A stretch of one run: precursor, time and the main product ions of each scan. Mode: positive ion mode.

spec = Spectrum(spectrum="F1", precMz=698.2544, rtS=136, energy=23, mz=[295.1036,239.0946,80.9480,221.0850,369.1214,495.4047,91.8697,299.0628,112.9439,435.9024], intensity=[9999,8158,6987,6142,4941,4499,3979,3867,3703,3662])

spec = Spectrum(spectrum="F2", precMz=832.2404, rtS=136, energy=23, mz=[355.0704,356.0696,299.0625,429.0903,221.0845,281.0520,300.0613,419.8444,134.1674,374.7008], intensity=[9999,6201,3242,2325,2060,1562,1372,1304,1269,1245])

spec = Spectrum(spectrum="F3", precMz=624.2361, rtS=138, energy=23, mz=[368.7297,294.0141,491.4516,353.0490,219.8476], intensity=[9999,9310,8848,8674,8476])

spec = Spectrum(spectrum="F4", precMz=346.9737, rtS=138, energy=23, mz=[346.9736,291.0018,305.0174,332.9584,309.0132,276.9859,323.0286,60.9469,90.9914], intensity=[9999,8105,7821,1075,967,729,412,306,292])

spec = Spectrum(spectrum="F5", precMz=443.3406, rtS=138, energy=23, mz=[120.0946,60.9496,294.3297,159.0733,163.8925], intensity=[9999,8917,8249,8063,7924])

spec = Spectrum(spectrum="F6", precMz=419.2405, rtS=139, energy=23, mz=[419.2401], intensity=[9999])

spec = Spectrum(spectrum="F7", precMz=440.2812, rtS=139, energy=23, mz=[311.1297,440.2811,425.9510,310.1345,149.0601,219.1749,249.7282,252.2322,148.1590,253.8977], intensity=[9999,1565,447,309,292,174,154,147,140,136])

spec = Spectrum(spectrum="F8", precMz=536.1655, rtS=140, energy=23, mz=[299.0617,415.0367,503.1061,202.0657,359.0280,281.0520,67.9969,128.1477,254.1771,340.8067], intensity=[9999,6093,5722,4282,3825,3335,2846,2793,2793,2776])

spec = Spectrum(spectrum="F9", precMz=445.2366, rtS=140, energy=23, mz=[445.2367,359.0274,408.2258,283.8665,64.0438,336.0692,68.9402,350.4312,91.0191,239.8492], intensity=[9999,104,66,65,64,62,62,59,56,56])

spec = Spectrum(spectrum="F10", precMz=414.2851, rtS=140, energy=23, mz=[211.0424,354.1548,107.1470], intensity=[9999,9051,8505])

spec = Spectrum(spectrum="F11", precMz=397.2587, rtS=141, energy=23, mz=[382.9034,79.0134,123.0619,60.0716,335.0868,190.0932,241.3030,91.0410], intensity=[9999,5692,5256,5227,4602,4365,4230,4156])

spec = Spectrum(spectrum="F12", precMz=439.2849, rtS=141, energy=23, mz=[310.1332,424.9516,311.1292,425.9510,439.2860,393.0150,382.9059,115.1086,254.8872], intensity=[9999,8319,3027,1142,1069,995,854,656,652])

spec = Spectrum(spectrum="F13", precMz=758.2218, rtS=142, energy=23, mz=[299.0617,429.0888,503.1082,355.0697,415.0360,281.0515,359.0290,239.0954,221.0846,225.0434], intensity=[9999,5092,4926,3918,3567,3071,3029,1472,1438,1218])

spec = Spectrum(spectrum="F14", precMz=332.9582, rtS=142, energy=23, mz=[332.9583,305.0176,291.0016,318.9429,275.0075,276.9864,264.8614,312.2132,74.0772,55.0599], intensity=[9999,2498,1866,861,814,518,407,326,326,310])

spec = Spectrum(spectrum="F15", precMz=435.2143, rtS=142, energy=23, mz=[435.2125,318.9423,146.8567,79.8968,289.0767,430.2685,280.7459], intensity=[9999,2285,2174,1909,1886,1817,1804])

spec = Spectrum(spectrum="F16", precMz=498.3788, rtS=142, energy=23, mz=[424.9502,410.9380,118.9107,85.1134,87.9569,129.9027,157.0416], intensity=[9999,9228,9125,8529,8095,7836,7621])

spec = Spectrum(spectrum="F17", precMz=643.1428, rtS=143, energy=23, mz=[643.1419,474.4381,456.1490,81.0545,465.7416,91.8574,182.0957], intensity=[9999,217,206,193,183,177,162])

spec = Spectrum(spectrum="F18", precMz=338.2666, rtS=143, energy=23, mz=[338.2667,321.3152,225.1387,111.9312], intensity=[9999,97,79,76])

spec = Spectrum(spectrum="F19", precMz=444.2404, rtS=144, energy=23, mz=[444.2401,80.9480,120.8543,164.8655,389.4164,174.0780,117.8981,103.9439,179.9738], intensity=[9999,368,345,331,306,300,294,286,269])

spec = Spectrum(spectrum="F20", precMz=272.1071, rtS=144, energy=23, mz=[272.1069,260.9926,85.8791,241.0011,257.7947,229.0694,206.1648], intensity=[9999,495,374,352,348,330,327])

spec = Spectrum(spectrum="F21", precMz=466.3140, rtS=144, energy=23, mz=[466.3132,320.2559,410.9347,449.2903,393.0151,132.1234,116.8395,327.6533,174.0508,308.8974], intensity=[9999,1283,782,686,432,350,336,332,329,321])

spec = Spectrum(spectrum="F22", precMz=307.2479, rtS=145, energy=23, mz=[292.9983,202.0889,50.0733], intensity=[9999,2983,1627])

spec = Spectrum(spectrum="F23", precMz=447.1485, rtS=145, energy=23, mz=[125.9142,85.8871,107.0074,336.7681,79.0829], intensity=[9999,9789,9353,9030,8529])

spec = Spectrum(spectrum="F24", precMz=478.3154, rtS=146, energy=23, mz=[478.3140,202.0657,320.2572,80.9481,460.5075,476.5105,416.0872,421.8747], intensity=[9999,1992,1499,1462,1132,1052,980,961])

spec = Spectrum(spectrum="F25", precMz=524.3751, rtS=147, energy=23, mz=[225.0038,108.0212,65.9616,219.7633,250.9352,122.0141,426.3533,168.0356,136.9274], intensity=[9999,9853,9490,9211,9039,9033,8295,8251,8245])

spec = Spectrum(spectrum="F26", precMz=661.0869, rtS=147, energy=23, mz=[661.0862,202.0889,97.0777,510.1819,156.9476,165.0330,330.3759], intensity=[9999,630,415,393,376,358,344])

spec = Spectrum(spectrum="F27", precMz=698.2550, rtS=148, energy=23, mz=[239.0954,80.9478,221.0847,295.1032,203.1750,498.2975], intensity=[9999,9696,6840,6161,5512,5239])

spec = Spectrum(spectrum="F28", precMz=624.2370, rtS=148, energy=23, mz=[202.0658,304.9696,393.0100,89.0832,295.1041,190.0048,254.8672,457.7110,96.0506,584.7497], intensity=[9999,7841,7553,7255,7089,6987,6777,6699,6694,6684])

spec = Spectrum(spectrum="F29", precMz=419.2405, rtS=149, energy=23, mz=[419.2403], intensity=[9999])

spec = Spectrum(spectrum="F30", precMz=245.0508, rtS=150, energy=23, mz=[231.0351,245.0505,230.7522,101.9834,103.1022,186.7720,74.0672], intensity=[9999,2255,1839,1735,1595,1557,1495])

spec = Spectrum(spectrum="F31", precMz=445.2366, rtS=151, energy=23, mz=[445.2369,359.0284,107.1815,198.6938,66.2429,62.8382,64.7415,97.5836,80.9478,134.5377], intensity=[9999,241,123,118,117,114,111,109,108,108])

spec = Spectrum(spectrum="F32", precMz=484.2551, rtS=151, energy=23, mz=[337.1262,355.1370,296.2586,279.2326,80.9480,71.0897,68.0387,374.8101,170.1179,103.9294], intensity=[9999,9506,5268,4360,3408,2829,2693,2668,2614,2502])

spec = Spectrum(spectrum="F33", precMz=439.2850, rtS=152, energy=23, mz=[310.1334,424.9501,311.1313,393.0162,425.9485,202.0657,439.2847,85.9062,386.6946,425.0422], intensity=[9999,5253,2624,1562,1459,1279,1125,983,965,954])

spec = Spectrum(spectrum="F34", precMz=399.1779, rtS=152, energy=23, mz=[399.1777,80.9475,229.9227,148.9155,384.1923,68.9419], intensity=[9999,343,296,276,275,274])

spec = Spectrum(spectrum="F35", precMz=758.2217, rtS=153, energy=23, mz=[299.0616,503.1073,429.0890,359.0286,415.0365,355.0699,281.0503,221.0842,239.0951,167.0560], intensity=[9999,6928,5610,4743,4716,4101,3711,1903,1598,1236])

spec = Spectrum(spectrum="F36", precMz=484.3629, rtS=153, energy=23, mz=[337.1257,355.1368,296.2587,59.0491,467.3584,244.1662,281.2104,55.9018,462.1014,343.8951], intensity=[9999,5322,3425,2259,2114,2060,2012,1999,1990,1947])

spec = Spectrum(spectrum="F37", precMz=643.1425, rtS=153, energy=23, mz=[643.1422,202.0889,288.1586,634.2905,150.9240,365.3576,440.7166], intensity=[9999,556,314,313,280,274,259])

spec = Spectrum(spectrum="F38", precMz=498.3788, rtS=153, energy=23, mz=[440.1698,350.3074,175.9152,171.2073,65.0755,52.9880,103.9019], intensity=[9999,9057,8671,8373,7968,7919,7704])

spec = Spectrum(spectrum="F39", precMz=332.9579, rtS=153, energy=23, mz=[332.9580,305.0175,291.0018,275.0064,276.9872,314.0796,216.2275,205.9030,219.2173,84.1089], intensity=[9999,2654,1636,831,639,634,558,548,491,489])

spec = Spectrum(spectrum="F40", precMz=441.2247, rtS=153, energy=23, mz=[441.2248,312.1329,311.1288,426.9481,80.9477,87.8685,62.0428], intensity=[9999,2890,2430,1008,560,425,408])

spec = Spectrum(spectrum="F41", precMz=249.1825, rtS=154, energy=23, mz=[249.1824,240.1894,84.0359], intensity=[9999,78,60])

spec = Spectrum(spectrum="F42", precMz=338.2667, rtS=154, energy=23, mz=[338.2665,324.9575,68.0359,233.2281,221.9711,172.1949,90.0760], intensity=[9999,113,108,102,97,93,92])

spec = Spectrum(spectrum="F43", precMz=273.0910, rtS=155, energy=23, mz=[273.0909,260.9907], intensity=[9999,69])

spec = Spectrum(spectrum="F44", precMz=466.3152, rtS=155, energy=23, mz=[466.3139,449.2901,320.2563,410.9333,202.0657,356.0367,292.2123,80.9480,122.9231], intensity=[9999,2065,1852,1052,937,568,539,532,512])

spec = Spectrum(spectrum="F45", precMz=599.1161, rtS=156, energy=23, mz=[599.1155,117.0911], intensity=[9999,68])

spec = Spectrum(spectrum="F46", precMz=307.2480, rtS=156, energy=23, mz=[292.9987,177.8062,89.8967,183.0848,266.8089], intensity=[9999,7726,6728,6450,6440])

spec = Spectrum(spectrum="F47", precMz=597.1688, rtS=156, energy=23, mz=[580.1400,139.0525,76.0464,377.6629,75.0151,500.8645,76.0217], intensity=[9999,9013,8593,8368,8276,8110,7431])

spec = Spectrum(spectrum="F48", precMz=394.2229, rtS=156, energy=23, mz=[379.9953,131.0986,162.8096,296.2490], intensity=[9999,8116,7731,7611])

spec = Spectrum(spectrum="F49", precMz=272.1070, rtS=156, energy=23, mz=[272.1069,103.8537,104.9469], intensity=[9999,323,323])

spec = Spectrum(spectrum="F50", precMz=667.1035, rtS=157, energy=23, mz=[599.1157,365.7026,559.7671,104.9054,383.9931,154.9435,266.2598], intensity=[9999,5263,5229,4345,4226,4189,4155])

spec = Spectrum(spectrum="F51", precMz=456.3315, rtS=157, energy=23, mz=[96.9525,80.9478,178.9258,86.9900], intensity=[9999,9965,9530,7880])

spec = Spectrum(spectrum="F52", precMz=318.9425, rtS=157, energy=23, mz=[305.0174,318.9422,275.0067,291.0029,197.9707,53.9880,135.8865], intensity=[9999,5810,2922,953,761,738,635])

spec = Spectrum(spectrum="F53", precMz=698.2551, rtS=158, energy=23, mz=[369.1221,295.1032,221.0841,239.0950,80.9478,92.9409,258.7224,135.8860,606.5290,606.5926], intensity=[9999,9608,8276,7909,5288,3894,3791,3518,3357,3261])

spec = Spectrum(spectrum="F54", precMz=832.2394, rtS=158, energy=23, mz=[355.0700,815.2124,299.0623,415.0367,429.0894,202.0656,281.0520,239.0950,149.0452,359.0292], intensity=[9999,3061,3047,1943,1671,1357,1294,1254,1065,950])

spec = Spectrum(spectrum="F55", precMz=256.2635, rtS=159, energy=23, mz=[256.2634,90.1057], intensity=[9999,55])

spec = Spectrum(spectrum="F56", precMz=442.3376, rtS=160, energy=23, mz=[113.0710,88.1443,362.4650,347.9510,50.2027], intensity=[9999,9423,9142,9098,8701])

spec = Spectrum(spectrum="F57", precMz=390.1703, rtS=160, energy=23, mz=[268.0969,131.0855,105.0702,157.0787,320.0369], intensity=[9999,3537,3344,3034,2651])

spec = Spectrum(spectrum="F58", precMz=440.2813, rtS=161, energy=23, mz=[311.1294,440.2836,425.9521,370.1719,51.0692,63.8841,161.8481,121.8620], intensity=[9999,1666,603,574,528,527,514,510])

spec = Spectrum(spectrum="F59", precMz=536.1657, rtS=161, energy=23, mz=[299.0617,415.0364,281.0499,503.1057,200.0034,119.0744,92.9017,62.0374,89.9541], intensity=[9999,4274,3156,2286,2071,2068,2058,1933,1915])

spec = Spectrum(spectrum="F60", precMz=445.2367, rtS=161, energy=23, mz=[445.2370,251.0831,330.8452,419.4814,92.1116,255.8578], intensity=[9999,369,343,332,319,298])

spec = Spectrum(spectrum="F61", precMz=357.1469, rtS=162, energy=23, mz=[357.1466,76.9375,191.1700], intensity=[9999,604,577])

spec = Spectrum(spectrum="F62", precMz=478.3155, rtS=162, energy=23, mz=[478.3132,80.9479,148.2950,317.7262,68.3661,62.8618,149.6955,61.2382,70.6488], intensity=[9999,1377,1277,1260,1214,1180,1163,1127,1115])

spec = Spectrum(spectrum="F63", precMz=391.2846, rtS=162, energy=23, mz=[65.9977,389.2567,66.0021], intensity=[9999,9772,9688])

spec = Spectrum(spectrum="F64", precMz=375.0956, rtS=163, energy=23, mz=[291.0020,276.9863,309.0129,69.0904,365.3891,209.7983,194.9348,181.7836,50.0125,131.9824], intensity=[9999,3366,1614,612,607,557,555,536,508,484])

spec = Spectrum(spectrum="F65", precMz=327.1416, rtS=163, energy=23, mz=[327.1414,75.9302,59.0890], intensity=[9999,279,253])

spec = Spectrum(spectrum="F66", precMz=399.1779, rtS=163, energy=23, mz=[399.1776,80.9478,82.9298,77.0984,229.1571,140.8495], intensity=[9999,422,329,282,259,248])

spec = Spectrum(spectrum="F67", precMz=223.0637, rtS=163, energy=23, mz=[223.0637,202.0656,145.0650,111.9489,79.0962,49.9462], intensity=[9999,1260,940,710,685,640])

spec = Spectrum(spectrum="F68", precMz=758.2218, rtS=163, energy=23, mz=[299.0617,429.0886,503.1069,415.0361,355.0704,359.0283,281.0508,239.0952,221.0850,167.0559], intensity=[9999,6425,4831,4653,4038,3115,2900,1902,1543,1449])

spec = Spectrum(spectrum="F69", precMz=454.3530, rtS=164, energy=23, mz=[454.3509,280.2642,263.2364,80.9479,436.8140,55.0271,65.8896,71.0769], intensity=[9999,9853,5746,5517,4560,4436,4250,3984])

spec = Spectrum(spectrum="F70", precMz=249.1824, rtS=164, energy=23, mz=[249.1826,53.9096,159.9909,148.0283,84.9737,56.9905,88.9339], intensity=[9999,80,79,72,70,68,67])

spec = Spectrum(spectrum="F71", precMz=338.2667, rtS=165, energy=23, mz=[338.2666,137.9680,273.7935,314.1589,199.2481,264.2627], intensity=[9999,163,159,158,156,146])

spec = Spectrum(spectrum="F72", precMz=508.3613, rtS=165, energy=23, mz=[508.3602,144.9127,469.5344,336.6569,403.8664], intensity=[9999,415,391,373,371])

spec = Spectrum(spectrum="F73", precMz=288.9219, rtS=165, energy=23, mz=[220.9345,90.9765,83.0375,245.0381,224.8051,262.0763,278.2581,80.0054,149.0327,149.9433], intensity=[9999,5627,2520,2401,2327,2261,2253,2244,2224,2110])

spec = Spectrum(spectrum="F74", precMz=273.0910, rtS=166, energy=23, mz=[273.0909,260.9912], intensity=[9999,69])

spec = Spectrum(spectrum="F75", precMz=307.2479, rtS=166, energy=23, mz=[292.9992,100.8942,109.9819,144.9263,264.8907], intensity=[9999,5345,4746,4647,4480])

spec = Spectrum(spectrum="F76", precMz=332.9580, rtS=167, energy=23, mz=[332.9582,94.8843,305.0164,80.9578], intensity=[9999,1032,961,889])

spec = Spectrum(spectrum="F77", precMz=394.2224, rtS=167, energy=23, mz=[362.6542,226.8387,190.2382,233.0168,369.9871,206.0138], intensity=[9999,9919,9897,8902,8437,8226])

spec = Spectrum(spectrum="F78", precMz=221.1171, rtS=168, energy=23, mz=[221.1172,90.9767,139.0495,79.1117,139.8343,190.1153,104.9734], intensity=[9999,985,389,373,337,309,301])

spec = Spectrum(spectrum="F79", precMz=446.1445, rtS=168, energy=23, mz=[185.1436,394.7084,93.0366,147.0779,159.9082,376.2168,153.9203], intensity=[9999,9196,8463,8431,8228,8113,7937])

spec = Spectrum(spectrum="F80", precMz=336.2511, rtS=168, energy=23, mz=[336.2508,318.9422,177.8907,270.1686,314.3199,322.2162], intensity=[9999,483,410,398,387,329])

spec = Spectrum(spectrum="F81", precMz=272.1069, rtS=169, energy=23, mz=[272.1072,66.9210,122.1460], intensity=[9999,529,437])

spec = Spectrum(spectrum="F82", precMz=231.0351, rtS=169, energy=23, mz=[217.0195,231.0353,82.9887], intensity=[9999,9994,1183])

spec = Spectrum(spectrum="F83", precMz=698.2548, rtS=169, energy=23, mz=[239.0950,295.1028,369.1218,570.5633,119.1143,381.2629,230.1730,76.0154,496.3210,386.2723], intensity=[9999,8691,5019,4714,4094,4084,4043,4011,4011,3964])

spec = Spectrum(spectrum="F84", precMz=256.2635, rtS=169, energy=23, mz=[256.2633], intensity=[9999])

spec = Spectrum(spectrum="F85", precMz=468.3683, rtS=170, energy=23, mz=[280.2635,468.3676,263.2368,184.0732,245.2269,298.2737,171.0649,287.9269,366.6947,286.1671], intensity=[9999,9364,6923,6210,4995,3466,1203,1202,1118,1097])

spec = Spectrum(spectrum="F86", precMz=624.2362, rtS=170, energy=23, mz=[80.9478,568.0103,414.9240,419.1000,181.0937,169.0509], intensity=[9999,9662,8857,8700,8027,7597])

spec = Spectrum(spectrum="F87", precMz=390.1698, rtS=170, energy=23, mz=[306.0182,268.0971,305.0183,292.0023,224.2830,190.9540,146.1478,59.0059,162.9569], intensity=[9999,8495,4670,3913,3139,2968,2683,2627,2473])

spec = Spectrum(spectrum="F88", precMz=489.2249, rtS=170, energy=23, mz=[489.2232,418.9952,400.9856,413.1925,189.8983,210.0089,68.0604,482.8537,349.7983,142.9636], intensity=[9999,888,836,811,752,750,744,743,740,715])

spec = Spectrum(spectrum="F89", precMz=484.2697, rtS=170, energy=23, mz=[279.2322,484.2725,103.9647,362.3696,87.9730], intensity=[9999,9877,9047,8056,7436])

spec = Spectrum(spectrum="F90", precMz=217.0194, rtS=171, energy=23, mz=[217.0194,203.0036,155.0703,187.0093,91.0593], intensity=[9999,3376,763,710,464])

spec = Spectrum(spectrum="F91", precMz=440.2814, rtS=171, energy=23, mz=[311.1292,425.9441,151.9652,79.0094,57.0861,319.8541], intensity=[9999,1223,1165,1106,1057,1039])

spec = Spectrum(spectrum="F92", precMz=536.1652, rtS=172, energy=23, mz=[299.0619,415.0373,503.1079,281.0512,252.2603,93.0902,116.8457,102.0418,311.7959,142.9469], intensity=[9999,6865,4555,3293,3066,2871,2737,2710,2549,2307])

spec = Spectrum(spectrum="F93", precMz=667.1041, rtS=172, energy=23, mz=[599.1156,231.7583,120.9968,572.1234,89.9930,450.8375,328.0265,333.0712,194.2501,658.1691], intensity=[9999,9540,9232,8739,8158,7987,7880,7421,7382,7363])

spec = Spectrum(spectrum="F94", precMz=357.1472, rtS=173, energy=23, mz=[357.1468,302.7050,175.2102,173.1442], intensity=[9999,757,685,673])

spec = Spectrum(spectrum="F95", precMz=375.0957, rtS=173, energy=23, mz=[291.0021,276.9863,309.0114,62.7261,81.7604,286.5502,53.5577,128.6868,71.5592,124.5933], intensity=[9999,3061,2066,859,856,826,818,805,757,746])

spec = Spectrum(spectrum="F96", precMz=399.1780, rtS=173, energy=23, mz=[399.1781,54.8999,119.8591,69.0937,299.1598], intensity=[9999,417,345,336,295])

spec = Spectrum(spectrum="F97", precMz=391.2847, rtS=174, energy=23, mz=[307.0171,380.0197,89.8681,205.2544,378.1877,370.3159,296.2002,363.1292], intensity=[9999,8457,8170,7705,7679,7418,7290,7002])

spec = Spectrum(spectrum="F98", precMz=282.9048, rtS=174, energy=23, mz=[203.0712], intensity=[9999])

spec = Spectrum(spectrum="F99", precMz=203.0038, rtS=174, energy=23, mz=[203.0042,188.9876,200.1708,133.1018], intensity=[9999,2300,2114,1922])

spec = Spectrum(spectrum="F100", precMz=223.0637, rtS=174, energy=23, mz=[223.0633,145.0649,98.9558,191.2215,126.9766,219.1680], intensity=[9999,1127,801,735,724,677])

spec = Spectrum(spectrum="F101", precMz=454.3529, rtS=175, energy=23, mz=[280.2639,263.2369,454.3501,338.8161,395.7781,51.9128,165.1936,374.3226], intensity=[9999,5551,4787,4177,3820,3764,3496,3466])

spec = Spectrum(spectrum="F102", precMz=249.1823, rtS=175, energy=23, mz=[249.1831,193.1225,101.1255], intensity=[9999,190,152])

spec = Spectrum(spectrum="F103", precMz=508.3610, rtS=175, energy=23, mz=[508.3608,104.9789,299.8828,317.7566,54.9952], intensity=[9999,451,435,406,403])

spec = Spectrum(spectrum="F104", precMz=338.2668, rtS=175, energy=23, mz=[338.2664,321.3143,51.9009,86.1136,214.2637,285.0248,335.1383,176.9089,172.8017], intensity=[9999,364,348,328,313,308,304,271,270])

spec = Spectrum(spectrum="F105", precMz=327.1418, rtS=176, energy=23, mz=[327.1414,232.0832,309.1651,310.1848,289.2162], intensity=[9999,665,624,513,487])

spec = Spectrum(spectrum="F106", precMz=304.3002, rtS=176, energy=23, mz=[304.2997,291.0019,223.9135,260.9922], intensity=[9999,4213,474,469])

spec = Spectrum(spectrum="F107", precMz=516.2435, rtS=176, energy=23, mz=[516.2436,103.9247,132.8329,212.2076,97.1059], intensity=[9999,702,698,623,566])

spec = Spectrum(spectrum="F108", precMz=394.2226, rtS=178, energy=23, mz=[279.8054,114.5808,128.3437,70.4699,356.5349,53.8452,66.1060,52.7487], intensity=[9999,9979,9774,9714,9495,9416,9396,8866])

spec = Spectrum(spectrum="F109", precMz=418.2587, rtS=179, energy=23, mz=[282.9051,219.0731,51.0139,61.0731], intensity=[9999,9522,9233,8632])

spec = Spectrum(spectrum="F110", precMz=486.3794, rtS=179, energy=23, mz=[135.9191,58.0394,360.0936,88.9819,338.6848,206.7868], intensity=[9999,9623,9379,9032,8842,8803])

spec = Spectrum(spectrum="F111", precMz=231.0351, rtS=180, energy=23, mz=[231.0349,217.0193,199.0099,224.8266,104.8934,160.0912,136.8367], intensity=[9999,8188,1527,1492,1482,1398,1245])

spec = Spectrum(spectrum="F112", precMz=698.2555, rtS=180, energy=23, mz=[295.1032,369.1216,221.0854,116.8916,239.0950,476.0037,684.2197,314.7712], intensity=[9999,8637,5239,4733,4231,4201,4084,3591])

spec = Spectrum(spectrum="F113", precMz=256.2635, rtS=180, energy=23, mz=[256.2635], intensity=[9999])

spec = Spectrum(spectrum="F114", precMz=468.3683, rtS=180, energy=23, mz=[184.0732,468.3681,280.2632,263.2365,245.2269,298.2746,280.2798,69.0700,145.1047,432.8804], intensity=[9999,6601,6367,4846,2169,1747,973,809,795,789])

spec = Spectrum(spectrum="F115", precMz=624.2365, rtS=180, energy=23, mz=[295.1028,354.2862,284.1228,74.0734], intensity=[9999,8861,7265,7001])

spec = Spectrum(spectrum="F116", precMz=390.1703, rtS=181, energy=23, mz=[306.0186,268.0964,292.0013,268.2460,130.0254,151.1350], intensity=[9999,9106,4702,3964,3418,2981])

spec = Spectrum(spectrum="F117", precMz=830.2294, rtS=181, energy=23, mz=[813.2010,193.0499,299.7350,704.2842,443.0421,678.0543,631.5823,663.8448,178.9851], intensity=[9999,788,612,609,609,590,543,539,479])

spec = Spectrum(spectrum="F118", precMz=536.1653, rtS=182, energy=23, mz=[299.0618,415.0371,281.0513,503.1058,171.2125,300.0325,89.0266,311.7550], intensity=[9999,4995,3906,3195,2866,2761,2558,2448])

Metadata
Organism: Homo sapiens
Mass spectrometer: Thermo Orbitrap Exploris 240
Sample: strain: HFF-hTERT fibroblasts; material: cultured fibroblast cells; time: 48 hours post infection; treatment: HCMV infection (TB40/E-GFP); sample source: Primary human fibroblast cells (HFF)
Dataset: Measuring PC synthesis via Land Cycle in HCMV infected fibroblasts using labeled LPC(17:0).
